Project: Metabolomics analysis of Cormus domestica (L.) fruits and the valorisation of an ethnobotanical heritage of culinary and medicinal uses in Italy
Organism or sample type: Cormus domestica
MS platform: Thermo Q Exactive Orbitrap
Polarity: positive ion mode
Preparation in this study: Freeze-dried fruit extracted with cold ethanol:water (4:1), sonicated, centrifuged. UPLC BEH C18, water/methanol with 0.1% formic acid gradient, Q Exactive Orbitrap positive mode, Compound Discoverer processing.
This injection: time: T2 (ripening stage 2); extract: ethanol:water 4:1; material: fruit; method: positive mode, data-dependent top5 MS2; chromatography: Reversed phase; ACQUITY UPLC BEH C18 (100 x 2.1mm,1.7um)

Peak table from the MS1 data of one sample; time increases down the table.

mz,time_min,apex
119.019,3.10,1.9e6
167.070,3.10,1.8e6
187.133,3.10,1.3e6
204.159,3.10,7.3e5
141.091,3.12,6.1e6
246.170,3.12,3.1e6
365.084,3.13,4.5e6
223.094,3.13,4.1e6
185.078,3.13,3.0e6
169.050,3.13,2.9e6
123.080,3.13,2.2e6
272.197,3.13,1.1e6
367.150,3.13,9.2e5
151.039,3.13,6.6e5
125.060,3.14,3.3e6
253.152,3.14,3.1e6
231.170,3.14,1.8e6
127.075,3.14,1.4e6
160.960,3.14,1.1e6
109.065,3.16,3.1e6
227.079,3.16,1.1e6
146.060,3.16,9.9e5
159.092,3.16,7.1e5
232.154,3.17,5.3e6
204.123,3.17,4.9e6
179.067,3.17,2.7e6
187.097,3.17,1.6e6
280.995,3.17,1.2e6
168.065,3.17,1.1e6
97.065,3.17,1.1e6
225.052,3.17,9.2e5
202.144,3.17,8.8e5
157.086,3.17,7.5e5
226.191,3.18,1.7e6
359.131,3.18,1.6e6
204.087,3.18,1.2e6
303.141,3.18,9.5e5
158.081,3.18,7.4e5
102.091,3.20,4.1e6
145.122,3.21,4.9e6
163.133,3.21,2.8e6
243.047,3.21,6.8e5
81.070,3.22,9.2e5
139.073,3.24,2.6e6
117.091,3.24,2.4e6
229.141,3.24,2.0e6
158.963,3.24,1.7e6
255.120,3.24,6.7e5
309.094,3.25,1.5e6
107.049,3.25,6.4e5
140.068,3.26,3.0e6
383.095,3.26,2.8e6
165.055,3.26,1.7e6
199.060,3.26,1.4e6
147.044,3.26,1.2e6
511.142,3.26,1.0e6
378.139,3.26,7.1e5
101.096,3.28,4.8e6
157.083,3.28,4.6e6
141.088,3.28,1.7e6
130.965,3.28,7.2e5
119.107,3.29,2.8e6
135.101,3.29,1.5e6
259.115,3.29,1.2e6
269.099,3.30,7.1e5
133.065,3.32,4.4e6
115.075,3.32,2.9e6
157.086,3.32,2.5e6
220.154,3.32,1.7e6
271.152,3.32,1.6e6
149.060,3.32,1.6e6
335.110,3.32,1.5e6
241.104,3.32,1.4e6
97.065,3.32,1.1e6
375.126,3.32,9.9e5
213.052,3.32,7.4e5
351.105,3.32,6.5e5
236.164,3.33,3.0e6
357.116,3.33,1.3e6
139.075,3.33,8.1e5
123.042,3.33,7.6e5
413.142,3.34,1.9e6
387.162,3.34,9.3e5
471.147,3.36,1.6e6
321.058,3.36,8.7e5
466.192,3.36,7.9e5
247.085,3.37,1.8e6
208.191,3.37,1.8e6
195.065,3.37,1.2e6
263.058,3.37,1.0e6
262.050,3.37,8.9e5
271.052,3.37,7.9e5
347.240,3.38,2.9e6
229.105,3.38,1.1e6
71.049,3.38,9.1e5
301.126,3.40,7.3e6
117.091,3.40,1.3e6
151.075,3.41,2.1e6
463.178,3.41,1.2e6
83.085,3.42,7.3e6
347.168,3.42,5.8e6
136.073,3.42,3.5e6
101.096,3.42,3.1e6
141.088,3.42,2.3e6
325.186,3.42,1.2e6
167.067,3.42,7.8e5
353.121,3.44,3.8e6
119.107,3.44,9.8e5
181.083,3.45,2.0e6
251.089,3.45,1.4e6
274.165,3.45,8.8e5
365.178,3.46,6.8e5
165.054,3.48,1.4e6
119.049,3.50,2.4e6
699.190,3.50,1.0e6
377.063,3.50,6.9e5
423.060,3.50,6.7e5
438.024,3.50,6.7e5
179.070,3.52,4.8e6
173.081,3.52,3.6e6
155.070,3.52,2.3e6
195.099,3.52,1.2e6
191.091,3.52,1.2e6
161.117,3.52,7.1e5
323.110,3.53,5.7e6
345.152,3.53,2.9e6
305.066,3.53,2.3e6
318.155,3.53,2.3e6
275.110,3.53,1.9e6
467.118,3.53,1.3e6
261.060,3.53,9.9e5
489.100,3.53,8.2e5
261.131,3.54,3.8e6
385.147,3.54,3.0e6
171.065,3.54,2.7e6
367.100,3.54,2.4e6
345.118,3.54,2.0e6
239.149,3.54,1.9e6
193.047,3.54,1.5e6
229.141,3.54,1.1e6
239.089,3.54,1.1e6
284.207,3.54,1.0e6
285.094,3.54,7.6e5
331.173,3.54,6.8e5
173.029,3.56,4.4e6
195.065,3.57,3.6e6
257.099,3.57,2.8e6
377.084,3.57,2.4e6
355.102,3.57,7.1e5
487.179,3.57,6.4e5
353.121,3.58,1.5e6
343.136,3.58,1.4e6
177.055,3.58,9.7e5
348.165,3.58,8.4e5
387.162,3.58,6.4e5
141.091,3.60,2.9e6
541.153,3.60,2.2e6
183.102,3.60,2.1e6
301.126,3.60,1.8e6
201.112,3.60,1.5e6
246.170,3.60,1.5e6
536.197,3.60,1.2e6
285.131,3.60,6.9e5
332.170,3.61,6.8e6
123.080,3.61,1.8e6
353.100,3.61,1.7e6
389.178,3.61,1.2e6
225.052,3.61,9.9e5
165.091,3.61,8.1e5
109.065,3.62,4.0e6
187.097,3.62,2.2e6
325.126,3.62,7.8e5
335.110,3.64,5.6e6
427.157,3.64,2.8e6
153.055,3.64,2.2e6
330.155,3.64,2.1e6
446.178,3.64,1.3e6
513.158,3.64,1.1e6
273.167,3.64,1.1e6
337.090,3.64,8.8e5
183.099,3.64,8.7e5
315.107,3.64,8.6e5
155.070,3.65,7.4e6
127.075,3.65,6.5e6
190.107,3.65,5.4e6
137.060,3.65,3.9e6
218.139,3.65,3.2e6
383.131,3.65,1.6e6
471.147,3.65,7.9e5
211.037,3.65,7.8e5
447.183,3.65,6.4e5
357.286,3.66,5.5e6
361.110,3.66,1.6e6
379.268,3.66,1.3e6
437.142,3.66,7.9e5
163.096,3.66,7.0e5
416.213,3.68,7.1e6
489.100,3.68,3.5e6
227.125,3.68,2.6e6
145.086,3.68,2.4e6
309.094,3.69,2.8e6
287.055,3.69,2.0e6
107.049,3.69,1.1e6
121.028,3.69,9.0e5
304.139,3.69,7.2e5
274.165,3.69,7.0e5
365.084,3.71,4.4e6
167.068,3.71,3.0e6
353.084,3.71,2.6e6
251.089,3.71,1.6e6
433.168,3.71,7.4e5
241.104,3.71,6.7e5
243.170,3.72,5.1e6
265.152,3.72,3.1e6
281.147,3.72,2.0e6
229.141,3.72,1.9e6
259.165,3.72,1.5e6
171.065,3.72,1.4e6
283.163,3.72,1.2e6
239.089,3.72,1.1e6
165.055,3.72,6.7e5
297.178,3.73,3.5e6
365.121,3.73,2.0e6
347.131,3.73,1.2e6
163.075,3.73,1.1e6
465.194,3.73,1.0e6
131.049,3.73,7.6e5
185.115,3.73,6.7e5
323.074,3.75,1.4e6
269.100,3.75,7.2e5
259.115,3.76,7.0e6
294.179,3.76,5.0e6
272.197,3.76,2.8e6
346.149,3.76,1.3e6
254.160,3.76,1.3e6
529.153,3.76,1.1e6
233.078,3.76,1.0e6
256.154,3.76,8.4e5
317.255,3.76,7.1e5
353.121,3.77,3.0e6
195.065,3.77,1.9e6
123.044,3.77,1.5e6
151.075,3.77,1.2e6
375.069,3.77,1.1e6
331.173,3.77,1.1e6
135.044,3.77,1.1e6
348.165,3.77,1.0e6
371.098,3.77,8.9e5
343.102,3.77,8.2e5
233.555,3.77,7.0e5
429.173,3.77,6.6e5
309.191,3.77,6.5e5
393.058,3.77,6.5e5
303.141,3.79,6.2e6
181.049,3.79,5.2e6
387.162,3.79,3.3e6
431.189,3.79,1.2e6
309.131,3.79,1.0e6
206.154,3.79,7.9e5
185.118,3.79,7.5e5
291.180,3.79,6.9e5
366.088,3.79,6.8e5
360.129,3.79,6.6e5
141.088,3.80,6.0e6
83.085,3.80,5.5e6
101.096,3.80,1.8e6
183.065,3.81,2.8e6
265.105,3.81,1.6e6
238.071,3.81,1.4e6
311.146,3.81,1.4e6
197.114,3.81,1.1e6
308.158,3.81,8.1e5
313.162,3.83,4.3e6
435.184,3.83,2.6e6
443.152,3.83,2.5e6
217.097,3.83,2.4e6
531.168,3.83,1.4e6
269.136,3.83,1.3e6
367.079,3.83,1.2e6
463.157,3.83,1.0e6
413.075,3.83,9.6e5
273.131,3.83,6.8e5
225.073,3.84,1.8e6
248.149,3.84,7.5e5
199.057,3.84,7.0e5
357.152,3.84,7.0e5
203.091,3.84,6.5e5
317.136,3.85,2.0e6
155.070,3.85,1.7e6
173.081,3.85,1.4e6
291.047,3.85,1.0e6
269.099,3.85,7.4e5
220.154,3.87,6.9e6
157.086,3.87,4.3e6
469.132,3.87,3.5e6
115.075,3.87,3.3e6
271.115,3.87,2.1e6
571.163,3.87,1.7e6
305.066,3.87,1.4e6
97.065,3.87,1.3e6
213.052,3.87,1.3e6
361.147,3.87,1.2e6
153.127,3.87,1.0e6
413.142,3.87,1.0e6
371.167,3.87,7.1e5
362.144,3.88,6.5e6
391.100,3.88,5.3e6
209.153,3.88,1.8e6
359.168,3.88,1.8e6
373.183,3.88,1.3e6
123.044,3.88,1.1e6
135.117,3.88,6.7e5
211.094,3.89,6.5e6
235.094,3.89,4.9e6
258.170,3.89,3.6e6
213.112,3.89,3.4e6
281.136,3.89,2.9e6
185.117,3.89,2.0e6
203.128,3.89,1.4e6
168.065,3.89,1.2e6
206.139,3.89,1.2e6
149.023,3.89,1.1e6
234.170,3.89,9.4e5
189.112,3.89,7.7e5
225.110,3.91,6.2e6
250.180,3.91,4.1e6
115.039,3.91,3.7e6
315.141,3.91,7.5e5
257.099,3.92,2.0e6
167.107,3.92,1.8e6
299.146,3.92,1.1e6
121.065,3.92,9.4e5
263.149,3.92,7.6e5
207.062,3.92,7.5e5
227.128,3.93,4.5e6
290.196,3.93,3.5e6
253.104,3.93,1.5e6
288.180,3.93,1.1e6
301.126,3.93,9.4e5
543.168,3.93,8.7e5
283.094,3.93,8.6e5
209.114,3.93,8.0e5
295.115,3.95,1.6e6
285.131,3.95,1.3e6
304.212,3.95,1.3e6
146.154,3.95,8.2e5
260.149,3.95,7.7e5
485.163,3.95,7.5e5
181.049,3.96,3.0e6
135.044,3.96,2.7e6
281.147,3.96,2.0e6
183.102,3.96,1.9e6
125.060,3.96,1.8e6
731.179,3.96,1.6e6
365.084,3.96,1.5e6
333.116,3.96,1.5e6
439.055,3.96,1.5e6
290.160,3.96,1.2e6
318.191,3.96,1.2e6
455.027,3.96,9.9e5
327.141,3.96,9.8e5
393.058,3.96,9.7e5
201.160,3.96,9.3e5
241.104,3.96,9.1e5
360.129,3.96,7.8e5
259.165,3.96,7.6e5
463.021,3.96,7.1e5
454.019,3.96,7.0e5
239.125,3.96,6.6e5
267.084,3.96,6.6e5
387.162,3.97,4.9e6
196.094,3.97,4.4e6
353.087,3.97,4.3e6
362.181,3.97,4.0e6
375.069,3.97,2.5e6
239.089,3.97,2.3e6
357.152,3.97,1.9e6
365.063,3.97,1.7e6
165.091,3.97,1.5e6
174.112,3.97,1.4e6
156.102,3.97,1.2e6
371.097,3.97,1.0e6
385.113,3.97,8.1e5
188.128,3.97,6.6e5
234.133,3.99,7.6e5
305.157,4.00,5.2e6
369.115,4.00,4.7e6
147.044,4.00,4.0e6
165.055,4.00,4.0e6
347.134,4.00,3.9e6
179.070,4.00,3.4e6
323.110,4.00,3.1e6
300.202,4.00,2.3e6
319.136,4.00,1.8e6
283.175,4.00,1.5e6
289.071,4.00,1.1e6
153.055,4.00,8.6e5
314.181,4.00,8.3e5
361.183,4.00,8.3e5
551.231,4.00,7.8e5
